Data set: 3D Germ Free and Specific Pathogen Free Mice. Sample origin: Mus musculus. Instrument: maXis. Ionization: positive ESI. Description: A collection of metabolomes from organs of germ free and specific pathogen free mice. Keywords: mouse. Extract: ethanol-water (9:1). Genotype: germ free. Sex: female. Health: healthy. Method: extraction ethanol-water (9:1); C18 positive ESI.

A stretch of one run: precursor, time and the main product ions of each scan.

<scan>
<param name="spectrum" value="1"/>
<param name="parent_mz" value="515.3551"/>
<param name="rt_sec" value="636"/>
<ions>
  <p mz="149.9977" intensity="100"/>
  <p mz="176.0717" intensity="121"/>
  <p mz="184.8945" intensity="104"/>
  <p mz="226.2484" intensity="106"/>
  <p mz="233.1109" intensity="106"/>
  <p mz="236.0550" intensity="109"/>
  <p mz="240.2238" intensity="106"/>
  <p mz="257.2638" intensity="113"/>
  <p mz="280.8655" intensity="113"/>
  <p mz="283.2608" intensity="129"/>
  <p mz="283.2926" intensity="106"/>
  <p mz="299.1088" intensity="111"/>
  <p mz="310.8243" intensity="96"/>
  <p mz="319.8074" intensity="182"/>
  <p mz="339.1490" intensity="119"/>
  <p mz="348.9789" intensity="117"/>
  <p mz="350.9945" intensity="144"/>
  <p mz="378.3400" intensity="138"/>
  <p mz="395.2555" intensity="117"/>
  <p mz="457.2726" intensity="96"/>
  <p mz="469.3065" intensity="228"/>
  <p mz="515.3544" intensity="1000"/>
</ions>
</scan>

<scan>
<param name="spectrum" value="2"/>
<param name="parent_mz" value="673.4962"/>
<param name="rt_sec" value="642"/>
<ions>
  <p mz="87.0472" intensity="148"/>
  <p mz="109.0998" intensity="113"/>
  <p mz="176.0612" intensity="109"/>
  <p mz="184.8864" intensity="129"/>
  <p mz="205.1156" intensity="113"/>
  <p mz="264.1096" intensity="113"/>
  <p mz="296.8749" intensity="154"/>
  <p mz="313.2682" intensity="133"/>
  <p mz="319.3881" intensity="124"/>
  <p mz="335.2178" intensity="195"/>
  <p mz="342.0067" intensity="111"/>
  <p mz="351.7285" intensity="120"/>
  <p mz="387.3009" intensity="120"/>
  <p mz="423.1050" intensity="103"/>
  <p mz="434.3040" intensity="120"/>
  <p mz="469.2780" intensity="107"/>
  <p mz="527.3572" intensity="107"/>
  <p mz="669.4099" intensity="111"/>
  <p mz="669.9398" intensity="124"/>
  <p mz="670.9752" intensity="126"/>
  <p mz="671.4948" intensity="158"/>
  <p mz="673.5007" intensity="1000"/>
</ions>
</scan>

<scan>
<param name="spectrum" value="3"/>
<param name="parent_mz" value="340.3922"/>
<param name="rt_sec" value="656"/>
<ions>
  <p mz="137.1347" intensity="117"/>
  <p mz="154.9957" intensity="81"/>
  <p mz="188.0054" intensity="60"/>
  <p mz="216.9252" intensity="125"/>
  <p mz="237.1377" intensity="108"/>
  <p mz="240.2364" intensity="114"/>
  <p mz="281.2091" intensity="79"/>
  <p mz="296.2953" intensity="92"/>
  <p mz="340.3907" intensity="1000"/>
</ions>
</scan>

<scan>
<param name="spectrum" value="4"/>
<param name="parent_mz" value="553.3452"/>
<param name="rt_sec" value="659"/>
<ions>
  <p mz="132.9882" intensity="98"/>
  <p mz="133.0845" intensity="110"/>
  <p mz="140.0718" intensity="92"/>
  <p mz="175.0318" intensity="87"/>
  <p mz="184.8880" intensity="104"/>
  <p mz="195.1284" intensity="81"/>
  <p mz="218.9297" intensity="83"/>
  <p mz="255.2311" intensity="106"/>
  <p mz="260.1709" intensity="87"/>
  <p mz="292.3548" intensity="92"/>
  <p mz="299.3331" intensity="86"/>
  <p mz="311.1280" intensity="86"/>
  <p mz="313.1808" intensity="1000"/>
  <p mz="314.1853" intensity="164"/>
  <p mz="314.2408" intensity="129"/>
  <p mz="315.1786" intensity="89"/>
  <p mz="335.0040" intensity="104"/>
  <p mz="356.9982" intensity="92"/>
  <p mz="365.0051" intensity="109"/>
  <p mz="401.2823" intensity="87"/>
  <p mz="550.6290" intensity="452"/>
  <p mz="551.6286" intensity="155"/>
</ions>
</scan>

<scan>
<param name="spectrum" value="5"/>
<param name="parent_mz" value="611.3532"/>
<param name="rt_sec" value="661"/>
<ions>
  <p mz="87.0425" intensity="111"/>
  <p mz="158.9629" intensity="91"/>
  <p mz="158.9955" intensity="96"/>
  <p mz="218.9234" intensity="156"/>
  <p mz="263.2005" intensity="115"/>
  <p mz="273.7125" intensity="94"/>
  <p mz="312.0381" intensity="96"/>
  <p mz="313.1798" intensity="234"/>
  <p mz="314.1768" intensity="226"/>
  <p mz="472.3795" intensity="94"/>
  <p mz="472.9802" intensity="96"/>
  <p mz="542.9969" intensity="94"/>
  <p mz="545.3884" intensity="97"/>
  <p mz="552.4736" intensity="101"/>
  <p mz="553.2541" intensity="97"/>
  <p mz="553.3886" intensity="1000"/>
  <p mz="554.3926" intensity="419"/>
  <p mz="565.6288" intensity="109"/>
  <p mz="566.6000" intensity="97"/>
  <p mz="608.5286" intensity="234"/>
  <p mz="609.5150" intensity="261"/>
  <p mz="609.5765" intensity="97"/>
</ions>
</scan>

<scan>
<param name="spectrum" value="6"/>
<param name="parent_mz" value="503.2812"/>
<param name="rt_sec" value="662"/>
<ions>
  <p mz="168.0914" intensity="104"/>
  <p mz="231.1091" intensity="155"/>
  <p mz="237.1313" intensity="109"/>
  <p mz="251.0243" intensity="102"/>
  <p mz="251.1283" intensity="115"/>
  <p mz="268.1177" intensity="109"/>
  <p mz="268.9744" intensity="145"/>
  <p mz="285.8244" intensity="125"/>
  <p mz="289.9324" intensity="127"/>
  <p mz="291.9906" intensity="171"/>
  <p mz="292.1537" intensity="127"/>
  <p mz="327.2265" intensity="137"/>
  <p mz="330.2467" intensity="102"/>
  <p mz="357.2491" intensity="153"/>
  <p mz="399.2372" intensity="198"/>
  <p mz="433.2940" intensity="107"/>
  <p mz="445.3264" intensity="150"/>
  <p mz="497.6860" intensity="104"/>
  <p mz="501.3335" intensity="102"/>
  <p mz="501.3735" intensity="109"/>
  <p mz="501.4237" intensity="142"/>
  <p mz="503.2846" intensity="1000"/>
</ions>
</scan>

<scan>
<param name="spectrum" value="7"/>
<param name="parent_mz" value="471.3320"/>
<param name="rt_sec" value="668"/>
<ions>
  <p mz="135.0014" intensity="1000"/>
  <p mz="142.9375" intensity="467"/>
  <p mz="143.8135" intensity="675"/>
  <p mz="164.0304" intensity="636"/>
  <p mz="186.9384" intensity="792"/>
  <p mz="198.0239" intensity="403"/>
  <p mz="200.8621" intensity="351"/>
  <p mz="206.8934" intensity="493"/>
  <p mz="216.9281" intensity="662"/>
  <p mz="275.1551" intensity="454"/>
  <p mz="302.7921" intensity="441"/>
  <p mz="309.2216" intensity="701"/>
  <p mz="326.8672" intensity="597"/>
  <p mz="359.1493" intensity="831"/>
  <p mz="371.1599" intensity="520"/>
  <p mz="394.4264" intensity="779"/>
  <p mz="427.2536" intensity="546"/>
  <p mz="455.3369" intensity="441"/>
  <p mz="469.3467" intensity="572"/>
  <p mz="469.3998" intensity="597"/>
</ions>
</scan>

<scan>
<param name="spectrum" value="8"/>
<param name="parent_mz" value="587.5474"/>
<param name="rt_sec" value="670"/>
<ions>
  <p mz="75.8971" intensity="47"/>
  <p mz="175.8846" intensity="41"/>
  <p mz="203.0682" intensity="47"/>
  <p mz="206.9047" intensity="42"/>
  <p mz="216.9289" intensity="106"/>
  <p mz="226.8798" intensity="45"/>
  <p mz="311.2907" intensity="47"/>
  <p mz="326.3030" intensity="45"/>
  <p mz="331.1867" intensity="57"/>
  <p mz="346.7916" intensity="53"/>
  <p mz="353.8046" intensity="47"/>
  <p mz="418.9856" intensity="43"/>
  <p mz="421.3081" intensity="47"/>
  <p mz="505.3294" intensity="42"/>
  <p mz="523.4072" intensity="51"/>
  <p mz="551.2175" intensity="47"/>
  <p mz="563.8858" intensity="47"/>
  <p mz="565.9032" intensity="47"/>
  <p mz="570.3431" intensity="44"/>
  <p mz="584.4045" intensity="48"/>
  <p mz="585.5663" intensity="46"/>
  <p mz="587.5455" intensity="1000"/>
</ions>
</scan>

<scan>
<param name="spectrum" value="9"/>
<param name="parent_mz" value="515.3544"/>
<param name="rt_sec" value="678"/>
<ions>
  <p mz="88.9326" intensity="98"/>
  <p mz="139.0666" intensity="127"/>
  <p mz="140.0623" intensity="100"/>
  <p mz="182.9108" intensity="100"/>
  <p mz="184.8949" intensity="134"/>
  <p mz="194.1161" intensity="113"/>
  <p mz="221.0022" intensity="127"/>
  <p mz="222.2836" intensity="132"/>
  <p mz="228.2295" intensity="132"/>
  <p mz="236.0615" intensity="136"/>
  <p mz="244.9301" intensity="121"/>
  <p mz="285.8182" intensity="102"/>
  <p mz="306.2508" intensity="96"/>
  <p mz="377.8692" intensity="134"/>
  <p mz="397.1040" intensity="108"/>
  <p mz="454.2943" intensity="113"/>
  <p mz="469.3072" intensity="96"/>
  <p mz="469.3393" intensity="142"/>
  <p mz="469.3866" intensity="104"/>
  <p mz="491.1980" intensity="106"/>
  <p mz="513.4201" intensity="96"/>
  <p mz="515.3513" intensity="1000"/>
</ions>
</scan>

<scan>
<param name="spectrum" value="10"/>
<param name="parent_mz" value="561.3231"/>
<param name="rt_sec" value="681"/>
<ions>
  <p mz="184.8920" intensity="131"/>
  <p mz="198.0491" intensity="95"/>
  <p mz="216.9164" intensity="78"/>
  <p mz="242.8500" intensity="110"/>
  <p mz="281.0491" intensity="97"/>
  <p mz="310.8457" intensity="104"/>
  <p mz="319.2642" intensity="108"/>
  <p mz="335.3238" intensity="115"/>
  <p mz="342.1138" intensity="88"/>
  <p mz="350.2728" intensity="106"/>
  <p mz="358.9685" intensity="94"/>
  <p mz="368.9879" intensity="124"/>
  <p mz="369.2323" intensity="85"/>
  <p mz="397.1908" intensity="94"/>
  <p mz="399.2377" intensity="92"/>
  <p mz="515.3217" intensity="293"/>
  <p mz="517.3358" intensity="85"/>
  <p mz="558.7198" intensity="106"/>
  <p mz="559.3840" intensity="537"/>
  <p mz="559.5132" intensity="1000"/>
  <p mz="559.6365" intensity="111"/>
  <p mz="561.3215" intensity="380"/>
</ions>
</scan>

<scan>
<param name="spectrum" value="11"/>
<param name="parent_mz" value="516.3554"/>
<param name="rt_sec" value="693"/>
<ions>
  <p mz="176.0614" intensity="325"/>
  <p mz="178.0611" intensity="442"/>
  <p mz="184.8921" intensity="380"/>
  <p mz="206.8906" intensity="481"/>
  <p mz="207.7779" intensity="341"/>
  <p mz="226.9489" intensity="504"/>
  <p mz="252.8768" intensity="325"/>
  <p mz="318.7961" intensity="333"/>
  <p mz="320.8005" intensity="473"/>
  <p mz="320.8717" intensity="403"/>
  <p mz="333.0237" intensity="372"/>
  <p mz="342.9601" intensity="387"/>
  <p mz="369.3164" intensity="387"/>
  <p mz="371.1601" intensity="333"/>
  <p mz="429.3066" intensity="442"/>
  <p mz="461.9611" intensity="318"/>
  <p mz="469.3151" intensity="713"/>
  <p mz="477.3486" intensity="356"/>
  <p mz="513.4053" intensity="364"/>
  <p mz="514.4103" intensity="356"/>
  <p mz="514.4464" intensity="364"/>
  <p mz="516.3631" intensity="1000"/>
</ions>
</scan>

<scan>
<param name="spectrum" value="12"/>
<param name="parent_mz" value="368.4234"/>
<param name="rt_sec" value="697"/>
<ions>
  <p mz="82.9426" intensity="41"/>
  <p mz="109.0992" intensity="58"/>
  <p mz="179.8614" intensity="33"/>
  <p mz="183.1958" intensity="42"/>
  <p mz="184.8872" intensity="47"/>
  <p mz="215.1400" intensity="48"/>
  <p mz="255.1197" intensity="27"/>
  <p mz="281.1557" intensity="43"/>
  <p mz="312.3756" intensity="49"/>
  <p mz="320.3128" intensity="26"/>
  <p mz="322.3118" intensity="37"/>
  <p mz="324.2275" intensity="29"/>
  <p mz="324.3234" intensity="290"/>
  <p mz="325.3306" intensity="76"/>
  <p mz="326.3320" intensity="39"/>
  <p mz="349.3248" intensity="25"/>
  <p mz="353.9881" intensity="51"/>
  <p mz="360.0842" intensity="33"/>
  <p mz="368.4239" intensity="1000"/>
</ions>
</scan>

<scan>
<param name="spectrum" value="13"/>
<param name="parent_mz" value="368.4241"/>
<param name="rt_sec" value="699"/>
<ions>
  <p mz="107.0829" intensity="68"/>
  <p mz="107.8556" intensity="42"/>
  <p mz="107.9630" intensity="39"/>
  <p mz="128.9523" intensity="44"/>
  <p mz="135.1214" intensity="60"/>
  <p mz="167.0303" intensity="59"/>
  <p mz="183.1930" intensity="84"/>
  <p mz="184.8898" intensity="82"/>
  <p mz="187.1993" intensity="52"/>
  <p mz="210.9069" intensity="64"/>
  <p mz="225.1406" intensity="51"/>
  <p mz="284.2371" intensity="60"/>
  <p mz="315.7821" intensity="39"/>
  <p mz="322.7722" intensity="64"/>
  <p mz="324.3284" intensity="173"/>
  <p mz="325.3403" intensity="94"/>
  <p mz="325.3835" intensity="77"/>
  <p mz="349.0943" intensity="45"/>
  <p mz="364.0139" intensity="40"/>
  <p mz="364.8753" intensity="61"/>
  <p mz="366.0762" intensity="39"/>
  <p mz="368.4236" intensity="1000"/>
</ions>
</scan>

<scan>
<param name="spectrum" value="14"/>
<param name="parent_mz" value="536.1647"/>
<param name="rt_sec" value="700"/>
<ions>
  <p mz="135.0036" intensity="145"/>
  <p mz="147.0666" intensity="288"/>
  <p mz="149.0454" intensity="468"/>
  <p mz="223.0623" intensity="275"/>
  <p mz="223.0843" intensity="178"/>
  <p mz="225.0413" intensity="139"/>
  <p mz="227.0176" intensity="158"/>
  <p mz="241.0967" intensity="232"/>
  <p mz="281.0536" intensity="267"/>
  <p mz="281.3023" intensity="130"/>
  <p mz="282.2761" intensity="171"/>
  <p mz="282.2817" intensity="161"/>
  <p mz="299.0624" intensity="1000"/>
  <p mz="300.0619" intensity="267"/>
  <p mz="301.0568" intensity="154"/>
  <p mz="326.9636" intensity="249"/>
  <p mz="334.8070" intensity="137"/>
  <p mz="344.9781" intensity="323"/>
  <p mz="359.0266" intensity="152"/>
  <p mz="415.0363" intensity="234"/>
  <p mz="416.0446" intensity="212"/>
  <p mz="533.3398" intensity="165"/>
</ions>
</scan>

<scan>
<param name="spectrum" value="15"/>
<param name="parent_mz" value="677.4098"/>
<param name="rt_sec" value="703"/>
<ions>
  <p mz="80.9560" intensity="132"/>
  <p mz="175.0422" intensity="121"/>
  <p mz="197.1271" intensity="119"/>
  <p mz="207.1595" intensity="153"/>
  <p mz="216.8990" intensity="112"/>
  <p mz="216.9195" intensity="167"/>
  <p mz="346.1741" intensity="128"/>
  <p mz="348.9164" intensity="107"/>
  <p mz="371.1586" intensity="187"/>
  <p mz="389.2288" intensity="139"/>
  <p mz="399.3174" intensity="139"/>
  <p mz="416.9339" intensity="135"/>
  <p mz="423.0078" intensity="114"/>
  <p mz="466.4326" intensity="123"/>
  <p mz="510.0061" intensity="114"/>
  <p mz="541.4472" intensity="119"/>
  <p mz="638.0291" intensity="110"/>
  <p mz="652.4703" intensity="105"/>
  <p mz="656.4980" intensity="105"/>
  <p mz="663.4995" intensity="107"/>
  <p mz="675.4563" intensity="167"/>
  <p mz="677.4067" intensity="1000"/>
</ions>
</scan>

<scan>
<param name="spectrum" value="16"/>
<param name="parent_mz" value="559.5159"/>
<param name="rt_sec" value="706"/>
<ions>
  <p mz="90.9781" intensity="194"/>
  <p mz="162.9985" intensity="171"/>
  <p mz="176.0583" intensity="151"/>
  <p mz="216.9232" intensity="157"/>
  <p mz="219.9366" intensity="137"/>
  <p mz="226.9464" intensity="331"/>
  <p mz="242.8470" intensity="202"/>
  <p mz="256.9837" intensity="140"/>
  <p mz="265.1739" intensity="171"/>
  <p mz="294.9673" intensity="154"/>
  <p mz="332.9947" intensity="177"/>
  <p mz="333.2414" intensity="174"/>
  <p mz="439.3152" intensity="140"/>
  <p mz="459.1158" intensity="157"/>
  <p mz="472.1036" intensity="134"/>
  <p mz="501.3385" intensity="140"/>
  <p mz="513.3739" intensity="225"/>
  <p mz="515.3173" intensity="379"/>
  <p mz="516.3328" intensity="316"/>
  <p mz="531.2363" intensity="140"/>
  <p mz="541.1649" intensity="134"/>
  <p mz="559.5147" intensity="1000"/>
</ions>
</scan>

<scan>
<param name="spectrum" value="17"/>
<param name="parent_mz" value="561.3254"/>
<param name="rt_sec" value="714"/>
<ions>
  <p mz="119.1005" intensity="174"/>
  <p mz="120.0004" intensity="129"/>
  <p mz="135.0035" intensity="129"/>
  <p mz="193.1310" intensity="140"/>
  <p mz="252.9427" intensity="129"/>
  <p mz="269.8617" intensity="140"/>
  <p mz="273.1995" intensity="134"/>
  <p mz="286.9916" intensity="162"/>
  <p mz="290.9384" intensity="160"/>
  <p mz="307.1552" intensity="132"/>
  <p mz="358.1511" intensity="146"/>
  <p mz="363.1682" intensity="134"/>
  <p mz="427.3475" intensity="193"/>
  <p mz="429.1081" intensity="160"/>
  <p mz="443.9052" intensity="185"/>
  <p mz="515.3059" intensity="137"/>
  <p mz="516.3196" intensity="196"/>
  <p mz="517.2446" intensity="154"/>
  <p mz="537.3510" intensity="134"/>
  <p mz="559.3819" intensity="549"/>
  <p mz="559.5187" intensity="790"/>
  <p mz="561.3224" intensity="1000"/>
</ions>
</scan>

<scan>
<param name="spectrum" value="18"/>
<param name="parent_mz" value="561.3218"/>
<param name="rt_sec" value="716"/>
<ions>
  <p mz="80.9468" intensity="115"/>
  <p mz="90.9741" intensity="125"/>
  <p mz="123.0418" intensity="105"/>
  <p mz="135.0057" intensity="121"/>
  <p mz="151.0756" intensity="125"/>
  <p mz="200.9462" intensity="101"/>
  <p mz="253.8665" intensity="107"/>
  <p mz="284.8168" intensity="121"/>
  <p mz="294.2159" intensity="115"/>
  <p mz="299.1498" intensity="126"/>
  <p mz="302.8261" intensity="101"/>
  <p mz="308.9030" intensity="125"/>
  <p mz="310.1200" intensity="97"/>
  <p mz="402.7238" intensity="125"/>
  <p mz="423.2274" intensity="103"/>
  <p mz="469.3293" intensity="105"/>
  <p mz="475.2867" intensity="97"/>
  <p mz="515.2435" intensity="99"/>
  <p mz="515.3140" intensity="158"/>
  <p mz="559.3781" intensity="585"/>
  <p mz="559.5089" intensity="291"/>
  <p mz="561.3196" intensity="1000"/>
</ions>
</scan>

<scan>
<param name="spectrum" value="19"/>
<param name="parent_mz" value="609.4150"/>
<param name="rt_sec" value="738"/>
<ions>
  <p mz="158.9607" intensity="125"/>
  <p mz="160.0347" intensity="120"/>
  <p mz="162.9985" intensity="137"/>
  <p mz="172.0386" intensity="137"/>
  <p mz="192.1051" intensity="153"/>
  <p mz="200.9523" intensity="125"/>
  <p mz="260.9054" intensity="120"/>
  <p mz="321.0638" intensity="127"/>
  <p mz="339.1935" intensity="139"/>
  <p mz="355.0812" intensity="122"/>
  <p mz="369.2057" intensity="173"/>
  <p mz="376.3250" intensity="127"/>
  <p mz="399.2440" intensity="161"/>
  <p mz="441.2763" intensity="122"/>
  <p mz="457.2691" intensity="158"/>
  <p mz="460.9193" intensity="158"/>
  <p mz="485.3471" intensity="141"/>
  <p mz="540.4577" intensity="122"/>
  <p mz="606.4103" intensity="120"/>
  <p mz="607.3192" intensity="153"/>
  <p mz="607.3562" intensity="139"/>
  <p mz="609.4156" intensity="1000"/>
</ions>
</scan>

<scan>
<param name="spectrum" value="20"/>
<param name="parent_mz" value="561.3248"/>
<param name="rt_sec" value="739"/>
<ions>
  <p mz="96.0720" intensity="115"/>
  <p mz="96.9214" intensity="126"/>
  <p mz="158.9648" intensity="216"/>
  <p mz="184.8867" intensity="113"/>
  <p mz="184.9867" intensity="151"/>
  <p mz="208.9918" intensity="117"/>
  <p mz="216.9165" intensity="151"/>
  <p mz="218.9237" intensity="194"/>
  <p mz="310.3029" intensity="144"/>
  <p mz="325.2163" intensity="144"/>
  <p mz="357.1573" intensity="124"/>
  <p mz="372.8624" intensity="137"/>
  <p mz="396.1854" intensity="117"/>
  <p mz="404.9539" intensity="131"/>
  <p mz="477.5137" intensity="140"/>
  <p mz="493.1559" intensity="131"/>
  <p mz="516.4322" intensity="153"/>
  <p mz="536.8591" intensity="122"/>
  <p mz="559.3795" intensity="628"/>
  <p mz="559.4263" intensity="223"/>
  <p mz="559.5137" intensity="1000"/>
  <p mz="561.3254" intensity="898"/>
</ions>
</scan>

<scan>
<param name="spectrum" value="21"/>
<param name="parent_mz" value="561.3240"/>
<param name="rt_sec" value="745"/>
<ions>
  <p mz="118.9728" intensity="97"/>
  <p mz="134.0215" intensity="123"/>
  <p mz="158.9672" intensity="113"/>
  <p mz="162.9947" intensity="106"/>
  <p mz="172.9836" intensity="101"/>
  <p mz="183.0586" intensity="113"/>
  <p mz="189.0452" intensity="96"/>
  <p mz="196.1068" intensity="96"/>
  <p mz="208.9859" intensity="94"/>
  <p mz="286.9853" intensity="101"/>
  <p mz="302.2078" intensity="99"/>
  <p mz="308.2890" intensity="97"/>
  <p mz="345.9594" intensity="96"/>
  <p mz="358.1629" intensity="106"/>
  <p mz="362.2450" intensity="128"/>
  <p mz="371.1637" intensity="99"/>
  <p mz="515.3189" intensity="135"/>
  <p mz="525.0551" intensity="99"/>
  <p mz="557.2548" intensity="106"/>
  <p mz="559.3837" intensity="275"/>
  <p mz="559.5156" intensity="1000"/>
  <p mz="561.3231" intensity="521"/>
</ions>
</scan>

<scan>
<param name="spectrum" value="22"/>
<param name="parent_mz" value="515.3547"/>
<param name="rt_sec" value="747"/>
<ions>
  <p mz="106.9512" intensity="127"/>
  <p mz="162.0151" intensity="154"/>
  <p mz="175.0394" intensity="129"/>
  <p mz="184.8838" intensity="123"/>
  <p mz="191.1803" intensity="117"/>
  <p mz="205.8909" intensity="110"/>
  <p mz="213.0080" intensity="110"/>
  <p mz="216.0593" intensity="148"/>
  <p mz="218.2005" intensity="110"/>
  <p mz="229.1551" intensity="102"/>
  <p mz="274.3082" intensity="117"/>
  <p mz="275.2770" intensity="104"/>
  <p mz="283.2595" intensity="204"/>
  <p mz="295.0626" intensity="106"/>
  <p mz="304.0420" intensity="110"/>
  <p mz="318.9373" intensity="115"/>
  <p mz="331.7151" intensity="125"/>
  <p mz="458.3277" intensity="104"/>
  <p mz="469.3065" intensity="267"/>
  <p mz="486.2010" intensity="104"/>
  <p mz="513.4185" intensity="183"/>
  <p mz="515.3555" intensity="1000"/>
</ions>
</scan>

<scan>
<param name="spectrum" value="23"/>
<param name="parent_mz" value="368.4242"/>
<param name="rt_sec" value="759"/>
<ions>
  <p mz="83.0856" intensity="57"/>
  <p mz="109.0999" intensity="34"/>
  <p mz="162.0480" intensity="37"/>
  <p mz="183.1849" intensity="29"/>
  <p mz="184.1703" intensity="33"/>
  <p mz="184.8865" intensity="37"/>
  <p mz="186.8784" intensity="56"/>
  <p mz="186.9056" intensity="51"/>
  <p mz="186.9953" intensity="27"/>
  <p mz="188.0760" intensity="39"/>
  <p mz="213.1149" intensity="28"/>
  <p mz="230.1431" intensity="36"/>
  <p mz="231.0517" intensity="36"/>
  <p mz="233.9980" intensity="40"/>
  <p mz="247.0498" intensity="37"/>
  <p mz="320.2663" intensity="41"/>
  <p mz="323.7155" intensity="38"/>
  <p mz="324.3265" intensity="194"/>
  <p mz="325.3266" intensity="79"/>
  <p mz="328.2809" intensity="37"/>
  <p mz="348.8565" intensity="37"/>
  <p mz="368.4247" intensity="1000"/>
</ions>
</scan>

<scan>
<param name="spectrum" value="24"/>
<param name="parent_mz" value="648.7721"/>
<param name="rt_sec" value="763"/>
<ions>
  <p mz="146.0246" intensity="559"/>
  <p mz="151.0735" intensity="533"/>
  <p mz="215.1488" intensity="542"/>
  <p mz="218.9188" intensity="609"/>
  <p mz="229.1372" intensity="533"/>
  <p mz="244.1497" intensity="642"/>
  <p mz="287.9965" intensity="559"/>
  <p mz="313.2968" intensity="533"/>
  <p mz="332.9510" intensity="559"/>
  <p mz="342.8698" intensity="609"/>
  <p mz="371.2327" intensity="575"/>
  <p mz="389.2521" intensity="517"/>
  <p mz="394.2607" intensity="759"/>
  <p mz="418.7662" intensity="592"/>
  <p mz="442.8720" intensity="550"/>
  <p mz="443.1398" intensity="509"/>
  <p mz="443.2779" intensity="509"/>
  <p mz="444.9493" intensity="550"/>
  <p mz="467.3085" intensity="550"/>
  <p mz="515.0190" intensity="559"/>
  <p mz="586.8631" intensity="583"/>
  <p mz="648.7786" intensity="1000"/>
</ions>
</scan>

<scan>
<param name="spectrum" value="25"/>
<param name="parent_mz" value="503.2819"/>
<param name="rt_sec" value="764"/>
<ions>
  <p mz="90.9779" intensity="89"/>
  <p mz="176.0681" intensity="170"/>
  <p mz="184.8890" intensity="137"/>
  <p mz="186.8892" intensity="86"/>
  <p mz="213.1267" intensity="108"/>
  <p mz="224.2286" intensity="109"/>
  <p mz="229.0435" intensity="102"/>
  <p mz="283.3059" intensity="100"/>
  <p mz="364.0059" intensity="104"/>
  <p mz="368.7926" intensity="102"/>
  <p mz="368.9911" intensity="109"/>
  <p mz="371.2245" intensity="104"/>
  <p mz="399.2331" intensity="104"/>
  <p mz="421.2343" intensity="97"/>
  <p mz="421.7077" intensity="93"/>
  <p mz="455.2852" intensity="99"/>
  <p mz="457.2769" intensity="221"/>
  <p mz="457.3158" intensity="150"/>
  <p mz="458.2860" intensity="161"/>
  <p mz="458.3911" intensity="88"/>
  <p mz="501.1996" intensity="93"/>
  <p mz="503.2812" intensity="1000"/>
</ions>
</scan>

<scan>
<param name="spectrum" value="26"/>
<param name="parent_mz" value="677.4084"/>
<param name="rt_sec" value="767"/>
<ions>
  <p mz="134.0216" intensity="129"/>
  <p mz="172.9785" intensity="136"/>
  <p mz="191.9397" intensity="126"/>
  <p mz="235.1582" intensity="131"/>
  <p mz="235.2314" intensity="157"/>
  <p mz="266.9670" intensity="138"/>
  <p mz="280.8890" intensity="171"/>
  <p mz="283.2697" intensity="129"/>
  <p mz="284.2709" intensity="131"/>
  <p mz="316.1781" intensity="131"/>
  <p mz="336.8143" intensity="148"/>
  <p mz="346.9956" intensity="126"/>
  <p mz="356.9678" intensity="124"/>
  <p mz="369.9585" intensity="122"/>
  <p mz="371.1660" intensity="129"/>
  <p mz="447.2839" intensity="141"/>
  <p mz="614.7563" intensity="173"/>
  <p mz="627.5430" intensity="131"/>
  <p mz="667.7457" intensity="148"/>
  <p mz="673.6036" intensity="131"/>
  <p mz="675.4500" intensity="225"/>
  <p mz="677.4095" intensity="1000"/>
</ions>
</scan>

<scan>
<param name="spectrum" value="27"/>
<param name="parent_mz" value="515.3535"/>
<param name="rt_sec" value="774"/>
<ions>
  <p mz="90.9762" intensity="164"/>
  <p mz="125.1301" intensity="157"/>
  <p mz="158.9664" intensity="242"/>
  <p mz="164.9176" intensity="126"/>
  <p mz="184.8893" intensity="159"/>
  <p mz="206.8876" intensity="135"/>
  <p mz="218.9206" intensity="132"/>
  <p mz="221.1882" intensity="141"/>
  <p mz="245.1191" intensity="230"/>
  <p mz="256.2703" intensity="273"/>
  <p mz="273.8311" intensity="118"/>
  <p mz="275.2804" intensity="137"/>
  <p mz="284.9851" intensity="120"/>
  <p mz="304.0421" intensity="141"/>
  <p mz="307.8005" intensity="120"/>
  <p mz="318.7792" intensity="217"/>
  <p mz="371.1599" intensity="118"/>
  <p mz="469.3215" intensity="122"/>
  <p mz="477.8306" intensity="135"/>
  <p mz="513.4059" intensity="147"/>
  <p mz="513.5173" intensity="132"/>
  <p mz="515.3519" intensity="1000"/>
</ions>
</scan>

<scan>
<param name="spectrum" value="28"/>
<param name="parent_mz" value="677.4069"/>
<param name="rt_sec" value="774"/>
<ions>
  <p mz="90.9762" intensity="123"/>
  <p mz="120.0005" intensity="118"/>
  <p mz="158.9656" intensity="115"/>
  <p mz="176.0614" intensity="118"/>
  <p mz="177.0096" intensity="132"/>
  <p mz="216.9214" intensity="130"/>
  <p mz="269.9993" intensity="113"/>
  <p mz="302.0040" intensity="115"/>
  <p mz="318.9872" intensity="173"/>
  <p mz="323.3297" intensity="132"/>
  <p mz="328.9803" intensity="166"/>
  <p mz="336.9784" intensity="123"/>
  <p mz="366.8107" intensity="127"/>
  <p mz="380.2452" intensity="190"/>
  <p mz="396.3474" intensity="132"/>
  <p mz="404.9856" intensity="123"/>
  <p mz="435.9673" intensity="159"/>
  <p mz="450.8685" intensity="156"/>
  <p mz="509.2204" intensity="118"/>
  <p mz="571.2835" intensity="118"/>
  <p mz="643.4932" intensity="120"/>
  <p mz="677.4097" intensity="1000"/>
</ions>
</scan>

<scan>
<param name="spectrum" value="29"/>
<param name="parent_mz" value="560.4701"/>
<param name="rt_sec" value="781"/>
<ions>
  <p mz="154.0617" intensity="591"/>
  <p mz="183.0577" intensity="386"/>
  <p mz="242.2805" intensity="284"/>
  <p mz="251.2231" intensity="551"/>
  <p mz="373.3617" intensity="315"/>
  <p mz="457.2728" intensity="299"/>
  <p mz="469.2961" intensity="425"/>
  <p mz="497.0306" intensity="488"/>
  <p mz="507.3743" intensity="268"/>
  <p mz="515.3189" intensity="1000"/>
  <p mz="515.3810" intensity="575"/>
  <p mz="516.3080" intensity="732"/>
  <p mz="557.4338" intensity="299"/>
  <p mz="558.3558" intensity="488"/>
</ions>
</scan>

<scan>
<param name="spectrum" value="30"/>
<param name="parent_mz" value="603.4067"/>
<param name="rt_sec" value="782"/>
<ions>
  <p mz="143.0161" intensity="136"/>
  <p mz="161.0275" intensity="65"/>
  <p mz="194.0247" intensity="71"/>
  <p mz="369.2020" intensity="74"/>
  <p mz="486.0569" intensity="82"/>
  <p mz="505.3167" intensity="95"/>
  <p mz="515.4479" intensity="91"/>
  <p mz="537.3934" intensity="1000"/>
  <p mz="538.3970" intensity="222"/>
  <p mz="539.3978" intensity="91"/>
  <p mz="540.3884" intensity="80"/>
  <p mz="541.5674" intensity="61"/>
  <p mz="559.3312" intensity="145"/>
  <p mz="561.0532" intensity="56"/>
  <p mz="597.9333" intensity="97"/>
  <p mz="600.3953" intensity="91"/>
  <p mz="601.3024" intensity="61"/>
  <p mz="601.3748" intensity="80"/>
  <p mz="601.4235" intensity="89"/>
  <p mz="601.4783" intensity="97"/>
  <p mz="601.5203" intensity="134"/>
  <p mz="603.4015" intensity="384"/>
</ions>
</scan>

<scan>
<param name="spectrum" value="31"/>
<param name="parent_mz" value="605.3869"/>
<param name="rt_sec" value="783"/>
<ions>
  <p mz="157.9624" intensity="66"/>
  <p mz="182.9378" intensity="80"/>
  <p mz="342.1952" intensity="87"/>
  <p mz="369.1984" intensity="68"/>
  <p mz="404.9222" intensity="119"/>
  <p mz="416.8855" intensity="97"/>
  <p mz="417.2468" intensity="78"/>
  <p mz="437.1932" intensity="80"/>
  <p mz="515.3174" intensity="99"/>
  <p mz="536.3853" intensity="101"/>
  <p mz="537.2702" intensity="99"/>
  <p mz="537.3957" intensity="1000"/>
  <p mz="537.4767" intensity="215"/>
  <p mz="538.4073" intensity="259"/>
  <p mz="539.3894" intensity="185"/>
  <p mz="540.3746" intensity="119"/>
  <p mz="545.3121" intensity="68"/>
  <p mz="592.0037" intensity="78"/>
  <p mz="602.5067" intensity="195"/>
  <p mz="602.5457" intensity="95"/>
  <p mz="603.4022" intensity="680"/>
  <p mz="603.4976" intensity="111"/>
</ions>
</scan>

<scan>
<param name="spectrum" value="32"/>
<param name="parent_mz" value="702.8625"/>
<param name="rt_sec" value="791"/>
<ions>
  <p mz="90.9782" intensity="141"/>
  <p mz="115.0723" intensity="76"/>
  <p mz="158.9650" intensity="196"/>
  <p mz="184.0796" intensity="86"/>
  <p mz="196.1962" intensity="71"/>
  <p mz="206.1481" intensity="114"/>
  <p mz="226.9516" intensity="1000"/>
  <p mz="227.9527" intensity="169"/>
  <p mz="294.9391" intensity="268"/>
  <p mz="296.8757" intensity="73"/>
  <p mz="302.1558" intensity="72"/>
  <p mz="310.8321" intensity="73"/>
  <p mz="354.2317" intensity="78"/>
  <p mz="362.9235" intensity="417"/>
  <p mz="382.0503" intensity="105"/>
  <p mz="427.3200" intensity="89"/>
  <p mz="430.8339" intensity="85"/>
  <p mz="431.9109" intensity="79"/>
  <p mz="432.9309" intensity="92"/>
  <p mz="512.7125" intensity="76"/>
  <p mz="698.9875" intensity="92"/>
  <p mz="700.5180" intensity="94"/>
</ions>
</scan>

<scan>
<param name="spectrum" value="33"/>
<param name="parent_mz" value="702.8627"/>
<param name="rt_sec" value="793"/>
<ions>
  <p mz="90.9743" intensity="39"/>
  <p mz="147.9986" intensity="48"/>
  <p mz="158.9431" intensity="59"/>
  <p mz="158.9648" intensity="179"/>
  <p mz="184.0721" intensity="74"/>
  <p mz="216.9209" intensity="64"/>
  <p mz="224.1575" intensity="47"/>
  <p mz="226.9511" intensity="1000"/>
  <p mz="227.9519" intensity="48"/>
  <p mz="228.9507" intensity="93"/>
  <p mz="294.9433" intensity="63"/>
  <p mz="295.9589" intensity="43"/>
  <p mz="308.0448" intensity="50"/>
  <p mz="313.9762" intensity="40"/>
  <p mz="362.9261" intensity="207"/>
  <p mz="363.9344" intensity="46"/>
  <p mz="364.9362" intensity="48"/>
  <p mz="400.8081" intensity="43"/>
  <p mz="430.9092" intensity="83"/>
  <p mz="566.8735" intensity="43"/>
  <p mz="682.4861" intensity="42"/>
  <p mz="700.4358" intensity="39"/>
</ions>
</scan>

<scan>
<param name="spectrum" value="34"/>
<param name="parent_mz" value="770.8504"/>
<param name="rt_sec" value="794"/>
<ions>
  <p mz="90.9780" intensity="62"/>
  <p mz="158.9641" intensity="363"/>
  <p mz="163.9997" intensity="66"/>
  <p mz="170.1066" intensity="89"/>
  <p mz="184.0721" intensity="196"/>
  <p mz="200.9533" intensity="64"/>
  <p mz="204.0409" intensity="61"/>
  <p mz="226.9505" intensity="1000"/>
  <p mz="227.9544" intensity="76"/>
  <p mz="237.1496" intensity="66"/>
  <p mz="257.1172" intensity="59"/>
  <p mz="289.8579" intensity="74"/>
  <p mz="294.9424" intensity="210"/>
  <p mz="312.9166" intensity="94"/>
  <p mz="336.9239" intensity="67"/>
  <p mz="362.9261" intensity="259"/>
  <p mz="430.9102" intensity="156"/>
  <p mz="431.9088" intensity="82"/>
  <p mz="434.8428" intensity="67"/>
  <p mz="498.8968" intensity="93"/>
  <p mz="571.8295" intensity="62"/>
  <p mz="589.4513" intensity="62"/>
</ions>
</scan>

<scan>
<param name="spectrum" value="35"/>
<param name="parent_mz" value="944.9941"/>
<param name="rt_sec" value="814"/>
<ions>
  <p mz="136.0796" intensity="340"/>
  <p mz="172.8605" intensity="484"/>
  <p mz="186.0911" intensity="327"/>
  <p mz="205.0105" intensity="402"/>
  <p mz="217.7835" intensity="478"/>
  <p mz="248.9021" intensity="384"/>
  <p mz="250.9454" intensity="340"/>
  <p mz="253.1102" intensity="453"/>
  <p mz="265.9249" intensity="384"/>
  <p mz="284.9343" intensity="409"/>
  <p mz="289.9220" intensity="384"/>
  <p mz="294.8882" intensity="352"/>
  <p mz="363.8766" intensity="333"/>
  <p mz="545.1619" intensity="352"/>
  <p mz="571.2684" intensity="415"/>
  <p mz="680.8035" intensity="422"/>
  <p mz="704.0588" intensity="396"/>
  <p mz="753.5844" intensity="390"/>
  <p mz="770.3970" intensity="358"/>
  <p mz="778.0133" intensity="352"/>
  <p mz="844.4574" intensity="333"/>
  <p mz="944.9967" intensity="1000"/>
</ions>
</scan>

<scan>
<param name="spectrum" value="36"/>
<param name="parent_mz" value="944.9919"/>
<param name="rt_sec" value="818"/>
<ions>
  <p mz="150.0683" intensity="198"/>
  <p mz="160.9616" intensity="205"/>
  <p mz="185.1243" intensity="223"/>
  <p mz="202.8981" intensity="180"/>
  <p mz="210.9212" intensity="201"/>
  <p mz="244.0863" intensity="184"/>
  <p mz="248.8980" intensity="184"/>
  <p mz="248.9173" intensity="251"/>
  <p mz="264.8757" intensity="187"/>
  <p mz="264.9016" intensity="198"/>
  <p mz="311.1712" intensity="219"/>
  <p mz="365.9351" intensity="180"/>
  <p mz="473.0836" intensity="201"/>
  <p mz="474.7541" intensity="198"/>
  <p mz="490.8533" intensity="194"/>
  <p mz="501.7872" intensity="187"/>
  <p mz="615.8251" intensity="254"/>
  <p mz="619.3474" intensity="212"/>
  <p mz="687.7871" intensity="226"/>
  <p mz="770.6509" intensity="205"/>
  <p mz="812.4979" intensity="205"/>
  <p mz="944.9869" intensity="1000"/>
</ions>
</scan>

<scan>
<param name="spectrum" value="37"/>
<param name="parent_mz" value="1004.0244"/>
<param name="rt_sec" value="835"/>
<ions>
  <p mz="134.0260" intensity="81"/>
  <p mz="194.9475" intensity="101"/>
  <p mz="330.9008" intensity="111"/>
  <p mz="517.8779" intensity="68"/>
  <p mz="518.9868" intensity="67"/>
  <p mz="606.6744" intensity="85"/>
  <p mz="768.1975" intensity="115"/>
  <p mz="775.8195" intensity="86"/>
  <p mz="785.6005" intensity="98"/>
  <p mz="809.7920" intensity="60"/>
  <p mz="813.4958" intensity="80"/>
  <p mz="816.7534" intensity="83"/>
  <p mz="834.7925" intensity="76"/>
  <p mz="902.5125" intensity="98"/>
  <p mz="922.0002" intensity="104"/>
  <p mz="943.9905" intensity="1000"/>
  <p mz="944.1320" intensity="127"/>
  <p mz="944.8604" intensity="72"/>
  <p mz="945.0109" intensity="616"/>
  <p mz="945.2454" intensity="70"/>
  <p mz="946.2112" intensity="57"/>
  <p mz="947.0085" intensity="63"/>
</ions>
</scan>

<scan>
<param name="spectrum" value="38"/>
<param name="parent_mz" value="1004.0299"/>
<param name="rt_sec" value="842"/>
<ions>
  <p mz="125.0332" intensity="114"/>
  <p mz="443.2432" intensity="73"/>
  <p mz="459.5319" intensity="106"/>
  <p mz="552.5105" intensity="108"/>
  <p mz="602.1196" intensity="89"/>
  <p mz="614.0704" intensity="100"/>
  <p mz="636.8285" intensity="120"/>
  <p mz="661.8404" intensity="108"/>
  <p mz="731.8349" intensity="75"/>
  <p mz="793.5888" intensity="85"/>
  <p mz="795.5219" intensity="110"/>
  <p mz="815.9818" intensity="81"/>
  <p mz="828.5848" intensity="104"/>
  <p mz="845.9092" intensity="75"/>
  <p mz="878.3483" intensity="142"/>
  <p mz="884.8702" intensity="81"/>
  <p mz="922.0002" intensity="91"/>
  <p mz="943.7072" intensity="126"/>
  <p mz="943.9995" intensity="1000"/>
  <p mz="944.3913" intensity="102"/>
  <p mz="945.0032" intensity="171"/>
  <p mz="946.0008" intensity="134"/>
</ions>
</scan>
